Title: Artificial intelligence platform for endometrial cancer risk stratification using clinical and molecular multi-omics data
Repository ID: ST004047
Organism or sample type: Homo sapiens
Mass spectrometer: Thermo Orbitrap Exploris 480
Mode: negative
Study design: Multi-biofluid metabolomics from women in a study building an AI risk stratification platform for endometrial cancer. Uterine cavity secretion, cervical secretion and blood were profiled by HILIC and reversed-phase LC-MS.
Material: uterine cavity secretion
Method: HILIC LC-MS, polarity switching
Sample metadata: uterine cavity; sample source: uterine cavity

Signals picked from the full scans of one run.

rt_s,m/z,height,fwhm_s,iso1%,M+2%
406,919.982,4.5e5,10,-,-
406,115.040,4.1e5,20,-,-
406,432.047,4.1e5,5,-,-
406,728.034,3.9e5,6,-,-
406,82.004,3.7e5,11,-,-
406,701.022,3.5e5,13,-,-
406,946.933,3.2e5,5,-,-
406,345.029,3.1e5,5,-,-
407,132.030,3.7e6,3,-,-
407,341.109,1.7e6,7,14,-
407,97.029,9.0e5,5,-,-
407,508.965,7.4e5,16,-,-
407,669.990,7.0e5,7,-,-
407,804.464,6.7e5,14,-,-
407,852.950,6.0e5,17,-,-
407,483.133,5.9e5,9,-,-
407,401.130,4.8e5,5,-,-
407,864.931,4.6e5,4,-,-
407,1048.961,4.4e5,16,-,-
407,185.043,4.4e5,18,-,-
407,876.970,4.0e5,5,-,-
407,794.967,3.9e5,17,-,-
407,388.046,3.3e5,5,-,-
407,286.973,2.7e5,11,-,-
407,504.057,2.6e5,7,-,-
407,672.970,2.0e6,18,-,-
407,356.979,1.8e6,9,-,-
407,73.030,1.3e6,29,-,-
407,243.048,1.1e6,12,-,-
407,950.927,8.8e5,15,-,-
407,646.030,7.7e5,7,-,-
407,304.073,6.3e5,11,-,-
407,966.959,5.9e5,15,-,-
407,329.988,5.3e5,15,-,-
408,181.009,3.0e6,30,-,-
408,318.018,2.8e6,7,-,-
408,87.009,2.5e6,3,-,-
408,400.021,2.1e6,6,-,-
408,154.012,1.2e6,6,-,-
408,1172.975,8.9e5,13,-,-
408,751.991,6.9e5,8,-,-
408,712.963,6.0e5,17,-,-
408,426.961,5.5e5,11,-,-
408,647.971,5.5e5,15,-,-
408,602.988,5.0e5,13,-,-
408,214.033,4.9e5,5,-,-
408,598.955,4.9e5,17,-,-
408,915.998,4.5e5,6,-,-
408,438.982,4.2e5,6,-,-
408,472.037,4.0e5,7,-,-
408,520.985,4.0e5,8,-,-
408,606.999,3.4e5,7,-,-
408,88.988,3.3e5,7,-,-
408,127.997,2.9e5,13,-,-
409,553.037,1.4e6,14,-,-
409,482.024,1.3e6,7,-,-
409,918.979,1.1e6,15,-,-
409,564.027,1.0e6,8,-,-
409,779.998,8.1e5,9,-,-
409,986.012,7.7e5,13,-,-
409,676.963,6.7e5,13,-,-
409,886.466,6.6e5,13,-,-
409,1024.943,5.9e5,13,-,-
409,1000.981,5.9e5,13,-,-
409,576.999,5.0e5,17,-,-
409,569.007,3.5e5,7,-,-
409,759.469,3.2e5,4,-,-
409,338.095,2.9e5,7,-,-
409,122.022,2.9e5,8,-,-
409,179.045,1.4e6,3,-,-
409,1032.930,8.8e5,14,-,-
409,659.001,8.1e5,16,-,-
409,225.061,7.8e5,13,-,-
409,398.120,7.3e5,9,-,-
409,845.966,7.0e5,14,-,-
409,619.019,6.8e5,15,-,-
409,442.993,5.3e5,17,-,-
409,874.486,5.1e5,13,-,-
409,722.460,4.8e5,5,-,-
409,1068.015,4.0e5,10,-,-
409,739.042,3.9e5,15,-,-
409,587.989,3.3e5,5,-,-
409,827.922,3.0e5,4,-,-
409,247.985,2.9e5,17,-,-
410,591.024,2.2e6,17,-,-
410,614.986,1.6e6,17,53,-
410,263.012,1.5e6,20,-,-
410,680.957,1.3e6,17,-,-
410,71.014,9.3e5,11,-,-
410,627.976,9.1e5,15,-,-
410,159.030,8.3e5,14,-,-
410,914.985,7.5e5,11,-,-
410,243.083,5.9e5,7,-,-
410,857.446,4.9e5,5,-,-
410,407.055,3.7e5,7,-,-
410,399.005,3.3e5,6,-,-
411,926.967,2.8e6,15,30,-
411,709.979,2.2e6,15,-,-
411,797.041,2.0e6,13,30,-
411,291.007,1.8e6,17,-,-
